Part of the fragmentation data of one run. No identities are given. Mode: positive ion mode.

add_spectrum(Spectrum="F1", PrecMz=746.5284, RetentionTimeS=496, peaks={447.2917: 100, 186.1237: 76, 621.4226: 71, 157.1053: 70, 81.0314: 58, 505.3309: 57, 389.2522: 54, 563.3723: 53, 117.0904: 52, 215.1448: 44})

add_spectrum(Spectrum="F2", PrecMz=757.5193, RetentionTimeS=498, peaks={757.5176: 100, 117.0910: 5, 163.1043: 4, 223.1373: 3, 505.3419: 3, 265.0159: 3, 186.1256: 3, 545.3699: 3, 157.1010: 3, 234.1790: 3})

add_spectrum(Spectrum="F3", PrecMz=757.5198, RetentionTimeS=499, peaks={757.5139: 100, 117.0906: 5, 175.1340: 4, 121.0648: 3, 447.3224: 2, 184.0742: 2, 119.0835: 2, 233.1758: 2, 738.5778: 2, 390.2485: 2})

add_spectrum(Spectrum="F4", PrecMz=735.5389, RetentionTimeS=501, peaks={117.0923: 100, 175.1346: 87, 87.0442: 50, 233.1728: 47, 108.0846: 43, 184.0763: 28, 195.1503: 27, 137.1057: 21, 157.1210: 21, 115.0744: 18})

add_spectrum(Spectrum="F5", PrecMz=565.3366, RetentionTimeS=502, peaks={565.3344: 100, 282.2798: 92, 310.3104: 57, 327.3419: 37, 281.2944: 33, 309.3267: 20, 299.3095: 13, 264.2630: 13, 530.5089: 9, 299.3395: 9})

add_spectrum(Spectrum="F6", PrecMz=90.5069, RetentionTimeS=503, peaks={88.0047: 100})

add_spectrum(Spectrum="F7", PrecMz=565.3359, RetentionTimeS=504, peaks={565.3350: 100, 282.2805: 78, 310.3112: 43, 309.3260: 16, 283.2796: 15, 299.3016: 13, 337.1024: 10, 327.3425: 9, 111.0383: 8, 269.8314: 8})

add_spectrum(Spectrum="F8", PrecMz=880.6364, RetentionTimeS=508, peaks={556.5302: 100, 538.5236: 64, 284.2919: 42, 557.5369: 40, 266.2857: 28, 539.5159: 13, 272.2605: 11, 520.5170: 11, 285.2991: 11, 556.4676: 9})

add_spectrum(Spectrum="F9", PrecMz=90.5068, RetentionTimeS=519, peaks={88.0025: 100, 79.9958: 52, 87.9853: 14, 83.9903: 13})

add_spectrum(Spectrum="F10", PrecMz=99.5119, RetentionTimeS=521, peaks={97.0095: 100, 88.0041: 39, 98.0056: 25, 78.9976: 7, 84.9978: 6, 83.9959: 5, 83.0851: 4, 97.9554: 3})

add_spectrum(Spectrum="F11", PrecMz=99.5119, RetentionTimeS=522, peaks={97.0099: 100, 88.0034: 69, 78.9976: 46, 98.0070: 29, 89.0022: 25, 91.0100: 12, 83.9946: 8, 79.9912: 7, 81.0567: 5})

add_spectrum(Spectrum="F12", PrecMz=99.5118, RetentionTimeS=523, peaks={97.0091: 100, 88.0039: 46, 98.0091: 11, 78.9979: 10, 88.9997: 10, 79.9977: 5, 83.9826: 5})

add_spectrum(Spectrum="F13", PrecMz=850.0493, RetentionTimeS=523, peaks={808.0049: 100, 809.0049: 30, 675.9803: 21, 684.6482: 16, 683.6481: 11, 245.9363: 9, 665.6270: 8, 228.9125: 7, 243.9418: 7, 227.9277: 7})

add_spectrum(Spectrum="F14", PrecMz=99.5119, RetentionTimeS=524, peaks={97.0085: 100, 88.0042: 47, 98.0056: 42, 89.0016: 27, 78.9968: 9})

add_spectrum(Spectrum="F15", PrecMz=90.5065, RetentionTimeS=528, peaks={88.0029: 100, 79.0010: 57})

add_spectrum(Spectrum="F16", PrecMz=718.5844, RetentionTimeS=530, peaks={556.5333: 100, 538.5226: 69, 266.2867: 33, 557.5349: 32, 284.2964: 26, 539.5211: 18, 254.2871: 15, 95.0864: 10, 272.2566: 9, 558.5362: 8})

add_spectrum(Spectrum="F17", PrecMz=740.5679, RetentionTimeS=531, peaks={740.5709: 100, 262.2541: 32, 117.0912: 12, 166.1285: 9, 299.0699: 9, 724.5811: 8, 687.4692: 8, 175.1342: 6, 87.0426: 6, 686.7963: 6})

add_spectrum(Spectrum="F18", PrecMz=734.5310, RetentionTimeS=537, peaks={734.5298: 100, 137.1116: 7, 454.3117: 7, 296.9140: 6, 554.8649: 6, 565.2723: 6, 142.0309: 5, 731.5219: 5, 87.0459: 5, 327.2566: 5})

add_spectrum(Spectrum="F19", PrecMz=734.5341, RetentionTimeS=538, peaks={734.5317: 100, 454.2930: 13, 264.2681: 10, 351.2244: 8, 643.3931: 8, 124.0579: 8, 731.5530: 7, 409.7532: 7, 602.5970: 7, 336.0587: 6})

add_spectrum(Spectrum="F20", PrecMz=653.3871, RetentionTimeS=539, peaks={337.1036: 100, 653.3862: 84, 338.1039: 14, 411.3580: 9, 177.1246: 8, 183.1065: 7, 419.1870: 7, 651.5299: 7, 113.0556: 6, 128.0114: 6})

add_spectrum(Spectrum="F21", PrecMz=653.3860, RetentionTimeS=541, peaks={337.1042: 100, 653.3824: 64, 338.1110: 17, 337.0457: 9, 223.0883: 5, 207.0926: 5, 139.0800: 4, 214.0831: 4, 211.0189: 4, 236.1665: 4})

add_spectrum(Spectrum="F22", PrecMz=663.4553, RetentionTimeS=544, peaks={607.3931: 100, 663.4581: 79, 495.2693: 74, 327.0788: 61, 439.2041: 59, 383.1414: 55, 608.3964: 40, 551.3250: 37, 496.2751: 24, 251.0481: 17})

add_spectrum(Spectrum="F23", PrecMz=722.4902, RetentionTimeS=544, peaks={495.2664: 100, 663.4561: 85, 439.2065: 76, 327.0767: 56, 383.1407: 40, 496.2686: 38, 607.3955: 37, 440.2063: 26, 664.4561: 21, 251.0468: 19})

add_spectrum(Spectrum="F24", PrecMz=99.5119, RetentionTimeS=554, peaks={88.0040: 100, 97.0084: 74, 78.9990: 18, 89.0028: 13, 83.9933: 8, 97.0894: 8, 90.0033: 7, 98.0044: 4})

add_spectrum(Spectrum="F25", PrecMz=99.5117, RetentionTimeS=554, peaks={97.0095: 100, 88.0034: 91, 89.0054: 16, 98.0072: 14, 78.9948: 9, 83.9972: 7, 82.0650: 7, 79.9979: 6})

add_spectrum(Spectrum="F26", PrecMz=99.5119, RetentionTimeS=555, peaks={97.0091: 100, 88.0043: 33, 79.0021: 14, 98.0059: 12, 83.9367: 5, 83.0467: 4})

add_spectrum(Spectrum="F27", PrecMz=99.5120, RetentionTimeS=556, peaks={97.0099: 100, 98.0058: 94, 88.0024: 72, 82.0651: 50, 89.0008: 27, 78.9979: 25, 79.9963: 24, 77.9324: 24})

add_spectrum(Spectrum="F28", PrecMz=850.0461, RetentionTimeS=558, peaks={808.0004: 100, 675.9805: 14, 809.0045: 13, 227.9266: 9, 245.9337: 8, 185.9489: 7, 228.9108: 7, 154.9996: 5, 212.9138: 5, 850.0430: 5})

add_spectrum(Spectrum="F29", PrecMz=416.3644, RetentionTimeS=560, peaks={416.3659: 100, 151.0747: 79, 150.0665: 14, 191.1074: 14, 152.0822: 8, 177.0905: 6, 123.0806: 5, 205.1223: 4, 107.0505: 3, 119.0845: 3})

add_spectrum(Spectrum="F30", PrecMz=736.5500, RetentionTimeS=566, peaks={736.5521: 100, 117.0895: 27, 733.5232: 22, 87.0434: 19, 175.1333: 19, 241.0881: 16, 733.5689: 15, 167.0528: 13, 141.1324: 12, 661.5199: 12})

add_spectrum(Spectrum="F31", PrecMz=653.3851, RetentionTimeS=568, peaks={337.1041: 100, 653.3877: 79, 338.1099: 30, 650.6515: 7, 632.6370: 6, 651.6563: 6, 267.2872: 4, 135.1167: 4, 337.0518: 4, 338.1770: 4})

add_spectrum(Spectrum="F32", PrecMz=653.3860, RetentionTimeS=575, peaks={653.3900: 100, 337.1043: 63, 338.1069: 23, 632.6295: 12, 265.2745: 10, 264.2725: 7, 633.6204: 7, 87.0424: 6, 266.2777: 5, 117.0886: 4})

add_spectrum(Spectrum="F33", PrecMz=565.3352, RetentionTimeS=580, peaks={565.3364: 100, 310.3114: 8, 546.5216: 7, 311.3127: 7, 284.2877: 7, 550.5659: 6, 81.0679: 6, 302.3032: 6, 327.3339: 6, 547.5332: 5})

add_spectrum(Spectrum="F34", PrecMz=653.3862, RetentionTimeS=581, peaks={653.3871: 100, 337.1042: 43, 338.1120: 21, 265.2730: 14, 651.6934: 6, 264.2674: 6, 121.0991: 5, 283.2814: 5, 632.6316: 5, 515.4916: 4})

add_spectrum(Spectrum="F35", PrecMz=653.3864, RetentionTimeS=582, peaks={653.3850: 100, 337.1067: 82, 264.2720: 22, 265.2739: 20, 338.1062: 18, 137.0573: 10, 123.0809: 6, 117.0904: 6, 107.0860: 6, 340.1135: 6})

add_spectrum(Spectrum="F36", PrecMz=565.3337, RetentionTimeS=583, peaks={565.3381: 100, 282.2807: 13, 266.2953: 11, 310.3121: 9, 327.3279: 8, 265.2498: 7, 97.0626: 7, 546.5195: 7, 81.0704: 6, 149.0956: 6})

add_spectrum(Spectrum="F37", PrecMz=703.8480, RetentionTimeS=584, peaks={117.0903: 100, 175.1323: 60, 108.0855: 51, 99.0803: 32, 115.0745: 31, 365.1331: 28, 233.1775: 25, 87.0420: 23, 137.1061: 15, 157.1232: 13})

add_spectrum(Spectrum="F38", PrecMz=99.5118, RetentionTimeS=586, peaks={97.0092: 100, 88.0031: 72, 81.9304: 10, 97.9978: 4})

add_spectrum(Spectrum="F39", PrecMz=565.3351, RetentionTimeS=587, peaks={565.3362: 100, 310.3105: 13, 265.2522: 10, 97.1001: 7, 282.2756: 7, 123.0430: 6, 140.1142: 5, 227.1265: 5, 189.1223: 5, 281.3047: 4})

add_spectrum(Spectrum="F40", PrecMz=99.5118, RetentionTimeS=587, peaks={97.0091: 100, 88.0043: 77, 98.0049: 26, 93.0575: 15, 80.9377: 10, 93.0013: 9, 80.9712: 6})

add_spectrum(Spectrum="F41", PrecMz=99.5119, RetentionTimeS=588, peaks={88.0029: 100, 98.0070: 84, 97.0102: 83, 81.0311: 45, 79.9966: 33, 84.0438: 30})

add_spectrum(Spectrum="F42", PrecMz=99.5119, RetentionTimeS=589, peaks={88.0029: 100, 97.0111: 50, 89.0036: 31, 98.0083: 20, 78.9960: 19, 79.9986: 19, 84.9438: 19})

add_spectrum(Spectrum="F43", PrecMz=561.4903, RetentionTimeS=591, peaks={264.2693: 100, 83.0845: 73, 111.1159: 65, 559.3818: 65, 95.0859: 64, 263.2410: 44, 245.2252: 43, 179.1427: 39, 137.1315: 37, 97.1005: 36})

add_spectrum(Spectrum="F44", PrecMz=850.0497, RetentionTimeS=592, peaks={808.0029: 100, 809.0112: 16, 675.9722: 10, 157.1257: 7, 164.9569: 7, 850.0421: 7, 319.9384: 6, 99.0821: 6, 117.0889: 6, 81.0293: 5})

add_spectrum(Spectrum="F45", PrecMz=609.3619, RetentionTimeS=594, peaks={609.3640: 100, 81.0700: 7, 403.1894: 7, 83.0871: 7, 607.3021: 5, 231.0536: 5, 262.2547: 4, 193.0155: 4, 111.0402: 4, 121.1031: 4})

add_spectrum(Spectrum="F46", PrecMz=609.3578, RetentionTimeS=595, peaks={609.3569: 100, 269.1368: 7, 268.3047: 6, 295.1492: 6, 157.0845: 5, 271.1173: 5, 161.1311: 5, 365.1381: 4, 155.0349: 4, 607.5290: 4})

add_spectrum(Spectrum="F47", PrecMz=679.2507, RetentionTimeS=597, peaks={365.1385: 100, 337.1055: 35, 366.1392: 21, 677.4484: 9, 181.0847: 8, 191.1777: 8, 677.3457: 8, 338.1100: 7, 206.1439: 7, 598.9406: 7})

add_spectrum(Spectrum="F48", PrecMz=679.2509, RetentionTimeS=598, peaks={365.1345: 100, 337.1038: 51, 366.1362: 15, 677.4589: 10, 338.1080: 9, 302.9571: 7, 243.1555: 5, 233.1344: 5, 206.1384: 5, 662.6062: 5})

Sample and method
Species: Homo sapiens
Instrument: maXis
Sample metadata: treatment: antibiotic use within <1 week; extract: 90% EtOH; clinical group: vaginal birth; material: stool
Dataset: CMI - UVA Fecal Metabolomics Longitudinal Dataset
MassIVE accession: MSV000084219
